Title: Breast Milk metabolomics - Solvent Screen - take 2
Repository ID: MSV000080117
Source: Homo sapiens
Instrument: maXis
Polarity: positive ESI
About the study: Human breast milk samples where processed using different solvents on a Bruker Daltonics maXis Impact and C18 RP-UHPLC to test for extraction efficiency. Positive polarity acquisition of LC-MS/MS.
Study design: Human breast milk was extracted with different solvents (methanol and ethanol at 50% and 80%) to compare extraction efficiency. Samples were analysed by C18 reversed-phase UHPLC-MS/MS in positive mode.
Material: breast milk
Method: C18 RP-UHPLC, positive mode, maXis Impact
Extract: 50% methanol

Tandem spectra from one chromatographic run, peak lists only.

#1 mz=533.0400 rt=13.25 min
104.044	48
115.969	64
127.038	48
133.983	62
164.133	61
192.089	61
202.999	54
204.037	54
207.981	48
231.020	54
250.949	48
273.032	53
282.293	54
312.347	48
331.069	50
336.991	55
358.016	48
362.313	64
365.122	999
365.174	60
365.247	53
366.124	223
367.131	47
395.165	49
426.808	50
443.001	61
485.333	49
531.343	170

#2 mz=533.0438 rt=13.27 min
66.993	65
91.098	49
117.961	49
133.002	57
175.075	52
191.027	44
211.100	80
220.190	53
243.106	46
268.279	61
282.289	55
286.114	62
303.735	61
315.012	72
365.121	999
365.194	64
366.123	272
366.670	57
422.028	63
439.997	47
449.021	49
451.815	46
507.357	57
530.364	98
530.511	52
530.862	62
531.346	193
533.046	47

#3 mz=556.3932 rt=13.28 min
87.049	707
89.060	518
115.970	530
133.087	707
176.002	286
184.903	299
212.993	323
233.009	280
262.186	372
266.264	347
277.938	323
319.012	329
335.114	341
347.116	286
353.180	335
365.120	999
366.127	713
378.106	372
403.982	280
416.297	402
444.039	323
501.343	439
510.986	360
530.351	420
537.328	329
542.631	286
553.868	676
554.874	323

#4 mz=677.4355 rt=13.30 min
115.970	56
178.982	54
237.103	72
247.003	54
258.264	70
305.161	65
308.015	69
336.090	59
340.657	57
355.204	55
365.123	138
367.158	55
430.945	59
447.321	61
489.014	69
511.198	79
513.195	139
545.033	79
551.343	73
615.053	55
631.445	78
633.021	74
636.998	66
640.450	73
641.421	57
675.476	97
675.630	88
677.439	999

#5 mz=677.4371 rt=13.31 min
117.965	109
133.985	154
160.987	125
291.051	95
291.692	109
298.107	127
365.120	284
370.054	101
385.006	111
418.950	105
473.821	103
495.298	142
511.192	222
512.190	109
515.336	97
521.169	107
551.341	123
569.006	101
573.373	129
611.955	107
619.686	103
631.423	158
640.917	134
652.514	109
654.949	103
675.231	99
675.468	105
677.439	999

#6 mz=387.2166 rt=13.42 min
45.982	114
85.997	64
113.035	116
117.966	103
135.974	83
183.067	83
213.116	84
217.098	92
220.967	87
221.092	71
226.127	84
238.934	97
250.965	67
262.982	62
263.011	75
275.105	97
276.138	79
283.162	168
283.213	113
284.141	60
287.161	83
295.211	60
315.200	71
321.018	102
341.213	329
342.208	79
385.273	294
387.217	999

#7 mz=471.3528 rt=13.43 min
115.968	92
119.958	80
132.103	109
141.999	80
143.005	88
144.880	74
162.986	88
203.192	79
209.029	124
213.008	98
238.968	93
255.985	77
280.983	68
284.986	87
289.118	90
301.209	92
303.172	72
326.017	74
352.187	68
363.010	68
365.129	135
385.300	68
425.329	82
427.295	72
433.021	74
445.055	69
469.352	69
471.351	999

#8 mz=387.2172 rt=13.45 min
117.963	102
126.977	138
137.944	86
144.956	64
149.000	95
162.015	81
162.963	133
177.135	64
185.027	78
188.038	69
198.095	127
239.029	63
259.940	61
279.920	66
283.157	174
284.170	77
287.164	81
295.200	80
311.328	84
340.246	73
341.207	347
342.210	89
342.329	89
343.220	94
385.234	81
385.275	275
385.307	95
387.216	999

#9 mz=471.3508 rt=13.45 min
117.961	55
121.029	69
132.999	50
163.006	83
177.022	65
187.055	52
216.097	80
224.149	59
226.869	93
226.932	60
261.015	90
302.998	59
303.022	67
304.987	58
325.026	57
325.134	65
337.012	77
356.828	55
358.930	53
365.118	55
374.931	53
425.302	69
425.338	79
427.282	55
428.287	59
433.032	64
433.396	67
471.350	999

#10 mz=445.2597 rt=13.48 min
100.900	115
115.968	82
117.961	90
118.974	123
125.027	116
146.972	102
160.957	102
176.983	97
189.040	90
190.972	94
230.990	98
237.057	107
250.999	89
255.155	119
263.711	82
279.013	142
297.031	87
299.155	82
329.010	82
341.209	140
384.968	95
399.250	478
399.335	110
400.263	87
417.276	100
443.315	142
443.348	94
445.260	999

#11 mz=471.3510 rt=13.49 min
115.970	59
133.983	54
177.117	133
183.947	64
202.032	68
219.047	89
239.131	76
249.157	75
254.993	59
260.980	66
265.026	79
267.710	73
272.985	66
276.191	66
289.131	62
301.060	71
379.247	54
380.326	54
385.971	82
413.277	75
422.960	66
425.339	55
427.295	57
455.333	76
463.981	50
469.335	62
469.381	68
471.348	999

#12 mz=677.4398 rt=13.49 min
133.980	92
169.137	105
203.062	112
215.134	73
227.025	85
249.135	82
254.105	92
326.825	122
345.056	88
365.118	182
383.985	85
411.037	75
449.232	85
453.164	82
471.069	75
510.339	85
511.181	78
513.033	116
547.374	85
551.355	76
560.758	109
569.012	116
597.044	82
609.048	88
632.440	85
652.993	126
663.498	76
677.443	999

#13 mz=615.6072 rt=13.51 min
88.053	73
93.072	64
98.043	62
170.969	55
194.773	67
224.003	58
246.009	60
246.939	57
269.710	59
279.018	67
293.855	69
297.208	67
301.169	60
305.098	59
330.847	57
357.150	61
365.120	114
369.037	59
392.271	61
411.947	74
433.916	56
482.991	77
515.326	59
573.385	86
582.898	56
594.411	70
612.399	59
615.605	999

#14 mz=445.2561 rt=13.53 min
134.973	72
140.045	88
142.032	76
147.004	70
163.038	81
179.971	73
197.959	67
202.970	80
203.187	67
204.993	73
227.112	79
237.005	82
237.162	76
237.247	111
250.972	75
279.010	162
284.808	73
290.997	79
299.190	71
315.952	77
325.020	68
341.199	115
357.219	90
377.202	70
399.248	381
400.246	86
443.314	93
445.256	999

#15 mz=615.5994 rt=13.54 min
87.050	86
116.973	63
119.961	72
132.991	108
149.028	81
178.035	63
179.111	90
197.120	72
241.109	81
243.951	98
254.201	75
261.913	73
270.989	68
318.969	87
355.043	94
358.268	75
365.117	177
379.007	81
411.836	63
477.003	68
533.890	73
554.518	66
567.054	66
571.370	88
573.392	108
596.916	80
612.929	108
615.599	999

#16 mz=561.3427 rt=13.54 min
80.949	88
115.969	115
124.125	68
169.213	81
190.992	80
234.137	87
254.109	85
271.133	85
310.316	71
351.195	87
352.975	69
365.119	96
388.247	68
411.335	73
416.841	82
458.299	104
481.002	82
495.962	76
499.066	75
515.336	628
515.440	88
516.328	72
517.346	71
544.155	68
552.399	68
559.401	519
559.539	294
561.344	999

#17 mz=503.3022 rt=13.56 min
76.942	63
87.989	57
106.950	59
188.978	63
191.911	57
202.828	49
214.937	52
220.047	53
237.119	54
247.048	54
267.057	83
305.086	49
335.057	55
338.885	61
354.673	60
361.274	62
365.117	581
366.118	135
367.181	61
388.131	53
399.251	131
417.988	52
427.791	61
457.295	211
458.296	68
501.353	114
501.500	72
503.301	999

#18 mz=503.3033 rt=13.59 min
115.966	191
162.017	83
165.076	89
177.045	84
185.018	83
200.865	84
222.983	93
267.016	84
267.065	82
276.907	93
341.203	77
365.015	83
365.123	582
366.128	121
367.125	80
368.127	79
391.999	84
399.252	190
403.801	84
407.837	77
417.278	80
429.229	87
436.836	82
457.295	340
458.297	177
459.285	84
501.373	149
503.304	999

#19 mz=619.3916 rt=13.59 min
116.965	82
117.961	77
177.005	83
184.997	68
187.923	69
284.166	65
339.021	65
365.119	69
365.148	78
366.128	125
388.061	61
393.974	87
421.222	63
451.209	64
510.993	74
528.171	81
558.061	63
565.402	69
571.402	65
573.385	106
579.016	82
582.893	75
594.925	136
596.400	91
616.609	316
617.417	150
617.613	352
619.392	999

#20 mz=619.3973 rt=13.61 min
106.972	59
109.104	95
143.010	66
190.917	59
212.964	62
249.971	65
268.178	72
322.769	60
325.095	69
329.125	61
347.050	60
365.121	193
366.121	118
366.385	73
375.652	77
422.168	74
515.340	68
539.224	62
540.033	69
573.385	81
574.387	114
614.758	72
615.610	59
616.611	380
616.689	60
617.449	236
617.617	85
619.395	999

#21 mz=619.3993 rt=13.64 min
115.964	67
139.079	62
185.049	73
241.829	67
252.976	80
287.081	68
313.181	81
321.147	89
325.121	80
338.362	64
365.121	413
428.285	71
457.356	63
483.987	72
496.022	61
529.232	66
573.387	225
574.379	98
592.309	76
615.366	67
616.616	497
617.138	61
617.207	67
617.281	85
617.316	71
617.432	142
617.624	171
619.397	999

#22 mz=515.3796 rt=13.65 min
115.970	64
116.977	46
139.002	56
176.980	66
193.946	47
220.950	68
222.979	68
233.086	50
255.261	43
256.277	57
257.279	70
271.045	46
310.331	70
315.963	52
336.069	45
349.076	45
349.217	59
353.260	53
365.125	189
366.130	65
367.129	43
388.206	53
454.682	45
464.990	61
469.344	56
470.329	47
513.391	61
515.380	999

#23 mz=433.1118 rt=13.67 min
110.059	34
115.966	45
119.093	80
131.092	30
143.872	51
165.018	43
177.022	86
185.057	54
190.975	36
191.079	42
203.070	46
207.036	35
209.094	34
217.919	33
234.207	33
267.058	43
287.056	42
307.005	32
347.121	63
365.122	999
366.069	50
366.124	133
367.131	76
368.202	32
430.301	74
431.090	33

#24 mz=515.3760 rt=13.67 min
115.970	94
163.007	84
174.983	61
176.977	54
177.120	70
205.842	70
212.106	82
217.022	82
257.271	54
301.005	73
347.205	65
365.125	111
366.120	97
366.160	62
370.273	62
381.826	73
382.114	68
399.817	58
443.885	70
449.334	82
469.336	220
470.065	74
470.341	192
471.354	92
478.016	68
499.062	77
512.180	56
515.377	999

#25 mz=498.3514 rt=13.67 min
81.029	72
115.970	96
119.962	80
184.892	88
196.074	109
198.017	80
213.118	77
229.003	108
241.986	113
261.016	93
262.933	77
279.069	109
303.026	85
304.988	73
329.226	78
352.004	82
365.119	999
366.126	113
367.832	77
414.993	82
417.000	101
417.166	95
439.027	100
455.248	82
459.010	77
469.754	101
495.581	134
496.556	87

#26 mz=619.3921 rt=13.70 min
89.051	67
113.074	51
133.089	55
147.007	52
147.925	64
155.977	79
197.033	65
248.937	57
337.111	66
358.275	50
365.125	218
373.120	58
395.962	59
423.737	67
459.380	75
461.321	85
500.057	55
525.864	59
528.374	67
544.888	62
573.385	204
574.388	82
594.427	61
616.609	191
616.670	62
617.404	78
617.611	91
619.393	999

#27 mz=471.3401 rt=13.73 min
115.967	64
117.958	59
132.992	40
133.972	57
135.001	55
146.980	88
213.952	61
216.993	53
234.009	48
254.966	65
271.100	47
274.084	45
284.274	58
298.952	65
306.997	43
333.202	56
342.034	53
403.002	50
408.890	64
412.964	64
422.950	47
423.973	58
426.297	45
427.279	43
429.286	43
437.389	58
449.003	52
471.339	999

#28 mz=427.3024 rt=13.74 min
117.956	71
121.957	73
145.108	80
174.051	110
175.036	108
190.905	73
191.021	80
211.059	78
220.856	70
233.889	66
249.155	71
250.963	77
259.083	66
295.084	84
299.926	73
301.001	90
339.179	110
363.982	75
365.106	92
368.155	92
382.781	78
383.286	66
391.275	70
401.164	71
405.964	73
425.288	338
425.319	120
427.304	999

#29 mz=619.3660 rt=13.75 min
67.066	66
115.960	52
115.975	137
117.962	70
133.106	73
169.080	59
241.110	54
283.256	51
301.981	82
336.075	76
365.098	84
365.139	74
416.664	49
454.210	66
473.265	56
477.995	52
484.011	54
503.209	52
513.964	77
540.018	60
562.310	59
573.359	195
594.406	48
595.424	54
614.439	50
615.570	72
616.583	197
619.365	999

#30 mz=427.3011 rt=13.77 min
151.071	113
167.008	123
189.970	61
190.903	62
197.136	87
213.004	77
237.059	66
251.029	94
253.084	76
297.147	99
311.150	82
311.315	67
314.374	94
324.371	111
357.158	69
366.186	84
367.115	96
381.168	61
381.296	87
382.260	79
384.354	67
387.952	91
389.021	98
399.350	67
410.753	64
425.303	67
427.304	999

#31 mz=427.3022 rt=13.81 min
115.939	74
115.963	75
116.971	72
137.964	77
158.125	75
162.997	82
181.175	75
184.884	100
188.068	70
197.069	70
216.111	97
232.984	95
251.798	82
261.126	107
287.168	81
298.967	74
301.212	97
319.186	86
326.914	74
333.289	84
382.256	91
383.264	86
384.725	82
386.982	70
389.030	81
396.361	100
425.283	88
427.303	999

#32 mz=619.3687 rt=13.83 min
125.095	104
126.974	125
133.065	66
184.071	63
186.962	84
217.036	58
226.946	59
246.924	72
252.873	82
286.970	67
366.099	212
366.126	63
477.989	95
485.304	60
493.956	63
494.014	62
506.673	60
540.000	82
540.042	85
566.208	79
573.371	142
574.357	80
600.463	60
615.577	76
616.583	289
616.666	79
617.416	335
619.374	999

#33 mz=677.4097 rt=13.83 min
106.959	84
137.964	69
184.069	85
188.025	78
190.901	61
204.128	62
213.141	61
249.068	70
255.055	72
259.068	88
283.050	81
290.992	88
322.020	73
365.107	222
404.977	59
440.213	63
455.009	92
511.161	116
512.179	62
541.040	77
551.333	59
586.385	85
631.414	113
636.992	59
651.179	63
652.016	62
675.446	168
677.409	999

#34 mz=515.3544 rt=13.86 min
159.106	48
161.096	55
172.985	47
175.030	51
225.976	50
256.263	84
257.266	69
286.881	52
289.064	47
289.138	55
305.084	56
325.094	56
329.204	59
365.103	100
381.164	54
399.795	49
400.789	63
406.990	52
411.268	57
421.939	61
450.004	64
469.309	86
477.003	49
512.154	50
513.297	54
513.342	51
513.412	48
515.353	999

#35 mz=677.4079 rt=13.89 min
85.061	92
187.090	90
220.965	95
242.070	85
242.277	93
278.996	90
296.989	92
336.997	92
340.957	87
345.184	111
363.129	88
364.217	92
365.109	232
365.941	88
399.024	85
511.153	147
559.860	93
573.561	92
608.396	87
611.381	88
612.862	128
617.897	85
631.397	255
632.390	88
640.405	87
646.410	92
675.434	140
677.410	999

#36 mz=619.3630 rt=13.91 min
121.061	75
147.053	71
177.013	75
180.989	74
184.985	76
259.098	63
263.833	79
267.046	65
274.923	61
295.138	71
302.101	99
315.067	61
317.202	66
365.108	70
366.104	61
367.109	70
379.012	71
407.972	61
457.268	62
468.977	72
477.994	74
481.798	65
497.285	77
516.318	71
573.356	82
616.579	73
617.394	103
619.360	999

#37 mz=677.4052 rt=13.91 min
90.976	141
117.957	114
140.143	94
140.973	90
169.007	90
195.998	137
217.073	88
220.847	124
236.116	112
246.978	100
336.077	108
346.307	157
365.010	86
365.104	257
451.260	139
453.539	98
510.013	94
512.179	116
530.892	96
534.522	120
571.025	110
573.379	169
620.953	106
631.400	235
632.407	92
652.448	108
675.449	247
677.406	999

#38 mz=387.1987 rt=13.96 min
106.858	66
113.040	124
117.957	104
119.953	77
128.061	90
135.032	104
154.983	71
168.073	112
168.972	109
205.080	97
232.129	123
237.147	75
240.262	117
243.176	66
249.881	65
268.124	100
283.144	87
284.161	85
300.150	75
323.161	73
341.194	485
342.194	109
345.975	97
347.086	75
385.219	157
385.248	468
385.303	131
387.199	999

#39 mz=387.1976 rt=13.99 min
109.064	87
109.996	59
130.025	106
139.088	110
184.883	136
198.996	57
218.003	64
225.015	70
227.083	86
231.115	59
231.194	61
256.269	75
257.055	59
278.293	81
278.927	94
283.150	167
324.317	93
327.345	83
329.157	64
331.249	62
339.234	57
339.352	94
341.192	577
342.192	116
372.159	75
383.263	104
385.251	260
387.198	999
